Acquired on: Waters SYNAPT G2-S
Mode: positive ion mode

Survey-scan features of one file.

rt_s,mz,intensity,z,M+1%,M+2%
702,551.502,3.3e2,-,-,-
704,722.552,2.1e3,2,83,-
704,536.614,7.4e2,-,-,-
704,689.475,6.7e2,-,-,-
704,756.635,5.9e2,-,-,-
704,739.576,4.3e2,-,-,-
705,627.662,1.5e3,-,-,-
705,929.720,1.1e3,-,-,-
705,719.520,7.2e2,-,-,-
705,790.569,5.1e2,-,-,-
705,813.599,4.6e2,-,-,-
705,605.384,3.7e2,-,-,-
705,163.098,3.2e2,-,-,-
706,908.700,7.6e2,-,-,-
706,742.618,6.1e2,-,-,-
706,941.776,6.0e2,-,-,-
706,826.616,4.9e2,-,-,-
706,820.650,4.8e2,-,-,-
706,700.571,4.3e2,1,61,-
706,822.663,4.0e2,-,-,-
706,994.744,3.8e2,1,82,-
706,951.717,3.6e2,-,-,-
706,842.702,3.5e2,-,-,-
706,451.327,3.3e2,-,-,-
707,733.529,6.4e2,-,-,-
707,733.503,4.9e2,-,-,-
707,787.578,4.7e2,-,-,-
707,797.629,3.7e2,-,-,-
707,759.549,3.4e2,-,-,-
707,835.603,3.3e2,-,-,-
708,764.560,9.0e2,1,64,-
708,906.680,6.4e2,1,73,-
708,714.588,5.4e2,-,-,-
708,766.605,4.5e2,-,-,-
708,777.539,4.0e2,-,-,-
709,695.484,4.4e2,-,-,-
709,794.595,3.9e2,-,-,-
709,273.168,3.3e2,-,-,-
710,542.565,8.4e2,-,-,-
710,326.378,7.5e2,-,-,-
710,761.567,7.4e2,1,74,-
710,864.672,6.1e2,-,-,-
710,313.185,5.9e2,-,-,-
710,914.678,5.3e2,-,-,-
710,656.498,4.2e2,-,-,-
710,789.640,4.1e2,-,-,-
710,325.212,3.6e2,-,-,-
710,418.265,3.5e2,-,-,-
711,626.659,3.2e3,-,-,-
711,816.591,1.3e3,1,49,-
711,566.387,9.0e2,1,48,-
711,862.657,8.2e2,-,-,-
711,682.507,8.0e2,-,-,-
711,809.568,7.8e2,1,54,-
711,667.455,5.5e2,1,64,-
711,906.694,5.3e2,-,-,-
711,788.644,5.0e2,-,-,-
711,664.511,4.9e2,-,-,-
711,550.415,4.8e2,-,-,-
711,696.573,4.6e2,-,-,-
711,628.666,4.3e2,-,-,-
711,776.630,4.1e2,-,-,-
711,523.471,4.1e2,-,-,-
711,691.510,4.0e2,-,-,-
711,451.173,3.9e2,-,-,-
711,831.641,3.7e2,-,-,-
711,600.468,3.5e2,-,-,-
711,909.791,3.5e2,-,-,-
711,735.542,3.5e2,-,-,-
711,937.823,3.2e2,-,-,-
711,836.650,3.2e2,-,-,-
712,445.263,1.1e3,-,-,-
712,958.753,6.2e2,-,-,-
712,876.709,5.9e2,1,77,-
712,686.552,5.1e2,1,52,-
712,715.483,4.9e2,-,-,-
712,788.632,4.5e2,-,-,-
712,902.730,4.2e2,-,-,-
712,685.437,3.7e2,-,-,-
712,690.487,3.6e2,-,-,-
712,773.616,3.4e2,-,-,-
712,784.666,3.3e2,-,-,-
713,770.567,6.5e2,-,-,-
713,870.650,6.3e2,-,-,-
713,638.483,6.1e2,-,-,-
713,791.589,6.0e2,-,-,-
713,638.395,4.1e2,-,-,-
713,819.629,4.0e2,-,-,-
713,621.355,4.0e2,-,-,-
713,799.619,4.0e2,-,-,-
713,775.582,3.6e2,-,-,-
713,194.118,3.4e2,-,-,-
714,598.628,4.9e3,1,48,14
716,793.593,8.7e2,-,-,-
716,862.662,7.6e2,-,-,-
716,258.277,5.7e2,-,-,-
716,631.552,4.1e2,-,-,-
716,718.510,4.0e2,-,-,-
716,839.286,4.0e2,-,-,-
716,593.598,3.7e2,-,-,-
